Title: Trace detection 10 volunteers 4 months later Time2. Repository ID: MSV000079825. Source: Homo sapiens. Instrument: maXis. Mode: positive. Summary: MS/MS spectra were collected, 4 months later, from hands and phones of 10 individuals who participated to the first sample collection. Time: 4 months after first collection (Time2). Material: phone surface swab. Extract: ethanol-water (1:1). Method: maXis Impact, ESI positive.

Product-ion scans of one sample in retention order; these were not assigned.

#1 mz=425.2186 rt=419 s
m/z 119.0870:956,123.1211:929,144.1180:717,145.0201:689,171.1257:999,223.1302:760,288.9208:689,288.9580:858,299.2789:788,357.1677:661,365.1950:647,379.2538:760,383.1901:647,385.2303:647,423.2320:816,423.2912:689,423.4016:760,425.2194:760.

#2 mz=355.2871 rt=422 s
m/z 79.0207:563,96.0922:733,99.0626:553,113.0791:999,115.0986:563,149.1301:489,158.9700:457,165.1260:553,197.2379:500,245.0693:563,245.2345:478,247.2050:563,249.2525:574,277.1422:468,319.1360:468,334.1666:669,335.2042:659,337.2770:669.

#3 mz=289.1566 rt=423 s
m/z 177.0282:448,220.9325:138,249.1490:267,259.2227:103,260.8980:517,289.1600:999.

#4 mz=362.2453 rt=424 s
m/z 90.9757:202,107.9639:246,151.0955:309,158.9637:215,165.1593:206,175.0267:278,175.9837:296,197.0145:251,201.9956:220,224.1240:211,226.9532:363,245.0694:188,250.0891:197,259.2002:152,285.0602:237,312.6666:246,321.1231:336,362.2431:999.

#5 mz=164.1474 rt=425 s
m/z 91.0108:158,93.9640:76,135.1056:126,152.0634:55,164.1444:999.

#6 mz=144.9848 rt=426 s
m/z 84.9649:108,96.8565:164,102.9750:238,103.9597:264,104.0137:154,121.9670:999,122.0303:138,122.1182:44,127.9776:143,128.0249:172,131.9621:456,132.1629:38,132.9604:154,144.9815:886.

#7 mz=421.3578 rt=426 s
m/z 89.0623:519,98.1240:416,113.1320:403,127.1504:352,133.0889:340,151.1014:448,160.1414:410,220.0459:314,221.1484:359,224.1030:327,239.1531:672,240.1468:397,272.2637:340,275.1545:340,337.1199:314,376.2786:314,419.2831:429,421.3522:999.

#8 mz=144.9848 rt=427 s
m/z 103.9574:466,104.0137:155,116.9615:113,117.9796:145,121.8522:95,121.9660:999,121.9863:106,122.0191:155,123.8485:74,125.9861:152,131.9588:699,132.0303:25,144.9842:960.

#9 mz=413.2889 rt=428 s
m/z 96.9172:189,109.0647:252,151.1125:238,184.0877:286,207.2134:242,220.9265:213,233.1969:204,239.1024:204,252.1484:223,285.1810:223,299.1132:310,311.2849:247,345.2142:199,347.1953:228,377.3293:223,411.3003:247,411.3804:218,413.2851:999.

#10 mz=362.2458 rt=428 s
m/z 90.9794:126,95.0829:138,99.1141:28,109.0668:136,173.0889:136,181.1964:49,183.1869:35,203.0831:152,215.1841:94,226.9530:199,251.0547:98,303.1573:126,304.7360:77,323.2412:63,326.1927:89,330.1766:82,360.2126:105,362.2429:999.

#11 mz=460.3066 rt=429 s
m/z 105.0699:22,133.0914:40,145.0992:22,155.1021:35,217.1625:22,281.0459:25,285.2823:26,291.2529:22,330.7451:22,365.2430:22,379.1452:23,412.2379:29,417.1905:25,442.3301:23,443.3437:41,457.2502:23,457.3228:23,460.3002:999.

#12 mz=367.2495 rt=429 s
m/z 137.0465:505,149.0647:494,149.1376:539,205.1562:483,206.0837:471,311.1028:438,321.1149:606,321.1519:595,322.3085:685,325.2307:449,326.1465:427,344.1715:887,351.3281:449,363.1579:427,365.1303:505,365.1555:999,365.1859:449,365.2598:696.

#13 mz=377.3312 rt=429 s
m/z 85.1014:714,89.0598:999,107.0849:553,117.0930:553,195.1197:580,196.1320:598,217.0746:428,227.8820:161,239.1736:339,344.7047:410,356.2017:473,357.2805:464,359.2205:508,361.2300:321,365.9622:294,375.2067:241,375.2897:339,377.3259:705.

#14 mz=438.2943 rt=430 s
m/z 131.0764:722,133.0869:814,161.1305:845,177.1158:707,179.1478:999,190.1095:799,199.1267:937,213.0819:768,239.1583:722,254.1374:753,265.1330:722,278.1375:738,355.2822:784,392.6879:799,393.1770:891,393.2323:768,427.2833:753,435.7749:799.

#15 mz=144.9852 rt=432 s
m/z 102.1408:154,103.9558:272,104.0098:142,109.8499:173,121.9688:557,122.0163:160,128.9976:39,131.9617:312,132.9560:130,144.9818:999.

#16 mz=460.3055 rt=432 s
m/z 163.1096:860,207.0993:652,222.1889:596,241.1909:721,246.1178:611,265.9568:721,278.2737:846,279.1641:721,348.2203:999,369.3472:596,399.1386:596,403.2045:805,419.2868:694,439.2927:582,441.3348:596,457.7485:985,458.2766:680,458.3527:763.

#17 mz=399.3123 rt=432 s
m/z 99.0430:802,159.1209:741,171.1258:681,197.1545:984,227.1287:908,262.9308:726,305.2198:878,311.3277:893,320.2825:787,334.0654:696,353.2071:741,355.8677:968,357.1378:968,358.1465:832,378.7271:787,397.1729:757,397.2590:999,397.3197:681.

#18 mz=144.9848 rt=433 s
m/z 103.9557:232,121.9671:999,122.0329:115,123.9664:136,131.9653:226,132.0216:101,132.9608:105,144.9847:645.

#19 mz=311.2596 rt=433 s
m/z 97.1038:133,109.1046:143,135.1128:111,147.1130:156,149.1476:181,157.1240:181,227.2010:108,237.0734:116,243.1330:126,268.2665:199,269.1865:91,278.7789:181,290.1845:138,292.2597:136,293.2778:118,295.1314:123,309.1373:143,311.2600:999.

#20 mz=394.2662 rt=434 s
m/z 111.0484:702,114.1336:999,133.0869:796,149.1013:567,186.0891:513,189.1257:648,200.1560:702,217.0073:554,279.1276:621,296.0755:580,324.2411:742,324.3307:796,326.1648:580,353.2632:770,353.2870:837,354.2815:540,355.6764:864,392.2658:594.

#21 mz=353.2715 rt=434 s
m/z 109.1044:449,125.0945:533,156.9967:381,158.9603:466,195.0921:372,209.1091:432,227.1228:440,295.2782:550,303.9868:466,322.3231:372,331.2161:508,331.3073:677,332.3073:364,332.7536:372,351.1643:372,351.2090:381,351.3484:703,353.2679:999.

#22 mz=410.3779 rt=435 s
m/z 109.1024:242,143.1259:210,149.1353:246,182.9504:242,201.0580:237,311.1698:260,333.3166:214,338.3480:516,339.3481:233,340.2632:255,343.1290:251,351.3023:297,369.2020:214,371.1740:278,376.3218:442,392.1992:255,408.2677:278,410.3825:999.

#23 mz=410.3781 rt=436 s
m/z 90.9748:265,153.1206:265,179.0917:290,217.0774:205,261.1393:380,280.2656:218,320.2537:222,333.3307:235,339.3347:239,340.2151:320,342.8669:222,357.1638:239,365.1554:205,365.2809:230,376.3463:239,376.3833:295,379.7072:209,410.3750:999.

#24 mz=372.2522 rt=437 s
m/z 116.0765:260,117.0692:137,175.1531:269,269.8784:278,273.2595:274,276.1758:150,289.0965:214,308.0911:27,309.2834:178,331.1794:91,331.2192:137,353.3114:182,359.2316:242,360.7231:196,370.3036:146,372.2517:999.

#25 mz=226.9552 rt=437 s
m/z 90.9747:880,109.1001:440,135.9883:474,139.0034:500,143.9676:483,144.9194:339,145.9514:491,158.9625:999,166.9597:322,167.9229:313,175.0741:398,179.9984:474,183.1413:593,184.9881:389,186.9613:364,189.0461:322,191.1012:406,212.1530:381.

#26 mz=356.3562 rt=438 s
m/z 97.0722:70,97.1001:130,109.1008:95,111.1158:87,128.1039:70,137.1397:72,149.1343:109,179.1424:76,184.1690:87,226.2132:83,268.2636:109,284.2915:79,332.3242:129,333.3018:105,338.3434:999,339.3475:272,354.2745:73,354.7234:74.

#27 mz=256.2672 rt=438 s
m/z 84.0904:94,111.1175:106,118.9893:66,121.1066:83,139.1138:61,172.1713:94,185.1480:77,219.2145:111,220.2115:31,236.1270:78,237.2238:66,238.2282:83,240.2027:94,256.2635:999.

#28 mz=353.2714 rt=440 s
m/z 100.0777:52,109.0961:49,121.0739:52,121.1023:61,127.1485:53,151.1496:75,153.0100:51,182.0873:60,198.1927:51,282.2853:55,314.2492:68,314.3092:49,322.6877:50,337.2559:51,338.3415:164,350.3480:52,351.2729:56,353.2669:999.

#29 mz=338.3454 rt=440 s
m/z 81.0775:797,84.0467:772,93.0711:746,97.0664:632,109.0982:645,111.1158:569,124.1170:658,125.1333:746,139.1562:733,140.1110:658,155.1369:620,184.1746:683,226.2149:834,227.1738:822,265.2595:758,303.2953:670,321.3163:999,322.3159:518.

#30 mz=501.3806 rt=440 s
m/z 129.9850:70,158.9671:50,172.0775:57,188.0353:52,228.1317:51,257.2499:59,261.1332:55,264.2233:58,335.2560:65,366.3243:68,431.2916:57,435.7253:62,456.8592:51,457.2250:90,471.8430:71,498.3469:51,499.3697:58,501.3766:999.

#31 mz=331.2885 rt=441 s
m/z 82.0841:199,95.0854:433,109.0982:222,123.1207:207,129.9805:191,133.0663:234,183.1766:258,221.2269:261,239.2402:999,239.2864:269,240.2442:418,249.1683:281,257.2467:222,289.1579:211,313.2722:757,314.2733:242,329.2018:238,329.2415:183.

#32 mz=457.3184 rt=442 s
m/z 92.0563:513,139.0412:742,175.1165:526,249.1589:621,285.1918:554,313.2164:526,315.1107:567,320.8598:486,369.2594:729,381.3071:554,398.1454:486,409.2978:635,411.3417:445,417.2559:635,423.7857:473,429.2027:554,441.2471:554,455.3599:999.

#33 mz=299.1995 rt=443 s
m/z 165.1264:177,167.1632:261,195.9075:210,199.0089:135,238.2145:229,247.2745:182,257.2563:154,258.1509:261,267.1721:247,268.1098:149,271.2539:177,275.2708:252,282.0915:247,282.1449:154,282.2753:191,299.1962:999.

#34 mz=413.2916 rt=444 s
m/z 126.0957:115,159.0076:122,212.9944:120,237.2045:101,237.8302:110,241.1008:103,241.2121:106,247.2426:127,286.2509:132,300.1985:110,327.2289:120,335.3100:125,349.3273:113,395.3182:110,410.3687:99,411.2135:205,411.3796:223,413.2904:999.

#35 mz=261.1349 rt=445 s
m/z 82.0262:94,133.8983:47,163.1118:80,192.9875:87,203.1455:62,204.1253:84,211.2061:85,220.9372:120,243.2254:72,245.1224:57,250.0765:28,259.1906:38,261.1326:999.

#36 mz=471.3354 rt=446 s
m/z 89.0582:45,119.0847:45,127.0764:51,135.1194:63,147.1198:54,200.9418:43,228.1342:46,285.2416:43,313.2791:58,336.9337:52,344.2351:58,393.2948:42,395.3617:55,401.0089:47,401.2201:44,411.3259:49,436.7677:44,471.3315:999.

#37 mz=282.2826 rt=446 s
m/z 97.1040:150,99.0825:71,100.0780:68,107.0835:73,112.1203:80,114.0923:93,121.1021:80,125.0964:71,128.1105:85,142.1193:71,149.1302:73,156.1372:150,181.1608:107,247.2415:100,248.2512:69,258.1567:70,265.2581:173,282.2796:999.

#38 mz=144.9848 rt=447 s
m/z 84.9596:111,103.9575:130,104.9593:45,105.9490:47,114.9558:67,115.8537:39,119.9835:51,121.9672:662,122.0679:16,123.9656:110,125.9819:52,131.9604:193,132.9583:62,144.9831:999.

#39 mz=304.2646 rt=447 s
m/z 116.0766:591,139.1162:469,237.0975:204,246.1146:306,260.1210:296,276.1562:387,278.7452:306,279.3137:235,283.1585:612,283.1920:550,285.0841:734,293.8912:194,304.2612:999.

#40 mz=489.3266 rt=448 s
m/z 102.0764:44,149.0185:41,226.9575:43,278.2601:44,288.9245:44,295.2162:39,301.2514:41,309.2451:53,310.1662:47,328.2018:44,433.7247:46,457.2774:40,460.1655:53,471.2891:47,473.2830:47,478.8432:38,487.3408:61,489.3223:999.

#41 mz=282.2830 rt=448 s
m/z 109.1022:425,111.1238:448,121.0978:385,125.1322:967,126.9868:338,133.1005:330,149.1376:464,177.1607:543,179.1423:370,183.1333:488,198.1980:433,216.9249:354,243.1418:425,251.1290:393,263.2307:519,264.2358:503,265.2559:354,282.2794:999.

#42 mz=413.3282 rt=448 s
m/z 154.0677:33,200.2402:35,248.2045:56,275.0459:34,277.0596:38,309.2451:34,313.1984:37,322.3120:38,339.3676:94,349.3350:43,352.3508:43,374.2626:33,377.3336:48,380.8326:36,393.3306:37,411.2927:53,411.3856:41,413.3239:999.

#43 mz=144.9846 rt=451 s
m/z 103.9562:450,121.9678:807,122.9688:104,123.9640:31,126.9667:58,128.0229:135,131.9630:340,139.9766:85,144.9827:999.

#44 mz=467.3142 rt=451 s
m/z 95.0825:45,173.1101:48,175.1033:37,178.1131:42,199.0957:40,228.0774:37,257.2465:45,281.2829:39,285.1479:42,287.1982:45,345.2296:37,362.7068:38,378.1732:40,409.3499:45,411.7250:37,448.2517:45,459.8328:41,467.3093:999.

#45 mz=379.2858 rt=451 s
m/z 90.9767:190,128.9613:208,135.0825:246,137.1304:199,156.1399:234,177.0549:190,188.1116:264,226.9486:208,235.1495:212,291.1171:246,299.1998:195,320.2966:229,333.2800:246,348.2796:225,367.1892:246,377.2780:268,377.3098:216,379.2867:999.

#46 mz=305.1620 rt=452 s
m/z 85.1027:983,90.9786:586,157.1038:999,212.9715:539,241.0455:539,248.0824:317,273.1285:904,285.2689:682.

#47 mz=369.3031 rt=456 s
m/z 179.1745:411,180.0227:354,182.1894:282,185.8828:306,191.1758:346,199.1885:467,213.1111:346,238.1346:306,251.1703:274,276.0803:371,293.3014:354,324.3235:467,330.1666:290,331.3248:97,348.1647:314,350.2362:161,352.1047:274,367.2819:999.

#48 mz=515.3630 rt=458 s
m/z 109.1023:88,123.0483:97,226.9576:88,256.2165:72,313.2161:97,315.2128:111,328.2921:72,339.2248:97,355.2296:90,398.2284:83,398.2800:86,416.2885:81,455.3116:76,497.3735:79,511.8175:81,513.3134:95,513.3509:86,515.3590:999.

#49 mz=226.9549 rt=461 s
m/z 90.9769:505,114.0912:606,114.9729:618,158.9645:999,159.9706:472,161.9806:618,163.0131:718,163.9445:505,169.0806:326,186.9573:584,193.1595:539,212.2694:370,214.1612:764,221.1520:854.

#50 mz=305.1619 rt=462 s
m/z 149.1328:77,190.9033:50,239.0505:100,261.2133:56,305.1578:999.

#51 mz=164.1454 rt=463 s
m/z 122.0590:99,135.1033:130,136.0906:125,148.0944:160,149.1191:175,155.8043:102,164.1446:999.

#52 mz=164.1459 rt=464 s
m/z 119.9594:101,119.9746:54,135.0824:140,135.1101:153,136.0742:95,151.0392:116,164.1444:999.

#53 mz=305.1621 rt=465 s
m/z 121.0585:98,189.0026:80,220.0671:112,262.9922:94,277.0600:88,305.1593:999.

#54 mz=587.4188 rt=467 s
m/z 204.1599:122,226.9548:120,231.1173:172,259.1270:142,271.2210:154,281.1362:142,303.1719:138,317.1630:122,518.3474:323,518.8400:197,519.3452:170,544.3401:158,561.8539:140,581.5585:208,584.3821:230,584.8848:170,585.3629:217,587.4135:999.

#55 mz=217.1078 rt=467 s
m/z 150.9319:88,163.1503:99,174.9586:112,201.1088:81,217.1065:999.

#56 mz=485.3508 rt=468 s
m/z 83.0876:221,97.0975:176,211.1220:215,226.9491:192,232.1233:400,233.0721:221,254.1367:172,309.2654:172,313.2681:238,351.1929:199,377.2169:348,399.2806:185,411.3484:172,418.1006:185,425.3341:195,481.2733:208,482.8158:176,485.3445:999.

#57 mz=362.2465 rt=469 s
m/z 121.1020:581,158.9623:999,190.0871:604,226.9550:720,278.8974:337,293.2528:534,297.1715:511,301.2198:418,306.1550:557,322.8798:860,331.6826:511,333.1594:116,335.1530:488,360.2390:569.

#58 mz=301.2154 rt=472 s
m/z 103.0781:209,109.1022:228,110.1057:163,258.2470:160,259.1747:156,285.8470:87,301.2115:999.

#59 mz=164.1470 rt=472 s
m/z 122.0611:135,135.1102:82,147.9780:106,164.1432:999.

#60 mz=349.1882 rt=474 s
m/z 107.0890:156,212.1995:142,212.9075:191,221.1813:81,293.2125:139,305.2752:116,321.3168:139,322.3156:165,333.2108:113,345.2702:93,347.2255:127,347.2737:165,349.1856:999.

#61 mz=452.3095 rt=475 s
m/z 90.9730:160,97.1017:152,173.1573:158,179.1079:104,184.8910:102,185.1400:131,185.1617:93,217.1099:216,226.9488:168,341.3911:163,369.2708:120,383.3109:131,384.3274:104,386.0591:120,409.1810:134,433.3688:99,450.3217:93,452.3040:999.

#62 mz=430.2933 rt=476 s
m/z 90.9806:106,147.1128:89,158.9662:96,189.1366:79,210.0973:135,226.9524:93,227.9513:91,301.2068:102,369.1790:98,373.2665:73,383.3656:93,389.2094:69,394.3540:118,403.8482:96,411.3577:89,428.2960:83,428.3500:201,430.2912:999.

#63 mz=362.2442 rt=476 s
m/z 90.9775:203,151.0933:90,158.9655:83,226.9527:238,227.9555:100,233.1852:28,338.9648:48,341.3800:20,343.0110:59,347.1924:35,362.2425:999.

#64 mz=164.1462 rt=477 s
m/z 117.9626:105,118.9655:20,119.9814:57,120.0904:79,135.1042:184,164.1441:999.

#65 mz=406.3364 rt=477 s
m/z 81.0201:453,109.0483:440,197.0679:306,217.1979:433,221.1774:600,250.1726:626,266.1721:320,275.2310:340,321.2105:639,338.3385:393,339.2836:326,342.1932:433,357.2281:340,359.3112:553,360.3244:999,361.3260:353,381.2526:353,388.2206:513.

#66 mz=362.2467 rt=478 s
m/z 90.9743:617,125.0562:516,133.0865:449,158.9641:437,223.1564:527,226.9503:999,227.9534:561,249.0921:561,249.1612:539,250.1454:449,301.2300:550,305.2467:561,316.2659:393,321.2225:527,339.2224:561,360.0764:707,360.1897:437,360.3219:943.

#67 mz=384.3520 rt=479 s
m/z 97.0621:53,109.0978:51,111.0815:56,114.0906:57,125.0958:43,128.1084:46,149.1321:42,180.1768:42,212.1931:49,224.2129:45,240.2276:46,303.3024:70,321.3156:72,322.3111:57,327.2265:42,338.3417:999,339.3425:265,340.3449:70.

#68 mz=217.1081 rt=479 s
m/z 203.1451:134,215.4437:75,217.1042:999.

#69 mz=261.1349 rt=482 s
m/z 130.9986:51,149.0061:34,156.1819:10,159.9299:28,165.0901:41,203.1483:47,207.0988:61,217.1445:59,226.1492:50,238.1616:48,261.1321:999.

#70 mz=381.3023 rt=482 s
m/z 81.0719:119,109.0231:130,111.0796:117,111.1173:150,113.1320:155,114.0906:132,121.0948:119,127.1122:115,210.9111:130,226.2203:122,237.2288:115,268.2720:128,277.2812:117,303.2993:122,320.2639:117,321.3203:117,335.1786:128,338.3397:999.

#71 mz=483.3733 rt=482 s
m/z 94.0681:95,95.0900:111,109.1032:95,123.1099:119,125.0949:173,171.1010:155,189.1097:108,221.2312:97,227.1282:98,239.2362:94,261.0714:84,280.2618:76,305.1773:110,341.2355:87,359.1821:87,419.3551:81,481.3637:352,483.3723:999.

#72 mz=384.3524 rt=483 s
m/z 95.0861:38,99.1180:32,107.0861:63,111.1199:31,128.1037:31,142.1203:35,163.1519:81,183.1734:37,198.1885:37,254.2489:35,303.3031:90,304.3056:38,315.2208:37,321.3098:53,338.3434:999,339.3431:308,340.3438:69,382.3012:154.

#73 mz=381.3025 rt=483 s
m/z 97.0995:46,97.1132:58,111.1208:55,123.1188:81,137.1301:52,147.9633:54,149.1311:44,153.1671:55,177.1631:54,178.0170:37,226.2126:49,250.8101:38,282.2778:39,315.2263:40,321.3193:45,338.3401:487,355.3039:38,381.2984:999.

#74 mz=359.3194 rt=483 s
m/z 75.0419:115,81.0687:206,83.0849:143,95.0881:217,97.1044:189,113.1362:185,123.1187:129,167.1936:161,213.1569:140,235.2130:119,249.2713:168,267.2714:486,268.2739:280,285.2716:220,319.2887:147,340.1301:94,341.3047:999,342.3141:227.
